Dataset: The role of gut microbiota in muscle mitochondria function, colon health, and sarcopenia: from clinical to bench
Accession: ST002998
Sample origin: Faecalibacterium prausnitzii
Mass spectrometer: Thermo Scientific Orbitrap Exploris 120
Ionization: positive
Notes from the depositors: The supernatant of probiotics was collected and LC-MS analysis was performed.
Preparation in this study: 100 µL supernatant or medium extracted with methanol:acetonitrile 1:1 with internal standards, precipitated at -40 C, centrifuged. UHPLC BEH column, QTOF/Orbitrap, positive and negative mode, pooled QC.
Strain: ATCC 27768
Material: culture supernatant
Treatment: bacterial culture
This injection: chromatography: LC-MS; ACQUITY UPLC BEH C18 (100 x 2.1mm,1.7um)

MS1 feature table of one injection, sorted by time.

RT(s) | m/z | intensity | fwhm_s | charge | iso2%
279 | 1105.0 | 2.0e5 | 4 | - | -
279 | 499.2 | 2.8e6 | 3 | 1 | -
279 | 1018.9 | 1.5e6 | 3 | 1 | -
279 | 1019.4 | 1.3e6 | 3 | 1 | -
279 | 751.3 | 1.2e6 | 3 | 1 | -
279 | 521.2 | 7.3e5 | 3 | - | -
279 | 333.2 | 5.2e5 | 4 | - | -
279 | 627.8 | 4.8e5 | 3 | - | -
279 | 418.9 | 4.3e5 | 3 | - | -
279 | 409.0 | 3.8e5 | 3 | - | -
279 | 628.3 | 3.6e5 | 4 | - | -
279 | 557.8 | 3.5e5 | 3 | - | -
279 | 419.2 | 3.4e5 | 3 | - | -
279 | 418.7 | 3.3e5 | 4 | 1 | -
279 | 592.2 | 2.6e5 | 3 | - | -
279 | 336.7 | 2.4e5 | 4 | - | -
279 | 391.5 | 2.3e5 | 2 | - | -
279 | 258.6 | 2.2e5 | 5 | - | -
279 | 394.1 | 1.9e5 | 6 | - | -
280 | 507.3 | 9.8e5 | 3 | - | -
280 | 655.3 | 9.2e5 | 3 | - | -
280 | 515.1 | 7.4e5 | 4 | - | -
280 | 655.1 | 6.3e5 | 3 | 1 | -
280 | 655.6 | 6.3e5 | 3 | - | -
280 | 556.2 | 5.8e5 | 3 | - | -
280 | 507.8 | 5.7e5 | 4 | - | -
280 | 303.2 | 4.7e5 | 3 | - | -
280 | 873.4 | 4.5e5 | 4 | - | -
280 | 873.7 | 4.3e5 | 3 | - | -
280 | 873.1 | 3.6e5 | 3 | 1 | -
280 | 215.6 | 3.4e5 | 3 | - | -
280 | 430.2 | 3.4e5 | 3 | - | -
280 | 991.4 | 2.5e5 | 5 | 1 | -
280 | 927.9 | 2.2e5 | 3 | - | -
280 | 416.2 | 2.0e5 | 3 | - | -
281 | 706.2 | 2.3e6 | 3 | - | -
281 | 338.2 | 1.6e6 | 3 | 1 | -
281 | 845.8 | 8.7e5 | 4 | 1 | -
281 | 846.3 | 7.4e5 | 2 | 1 | -
281 | 940.4 | 7.1e5 | 3 | - | -
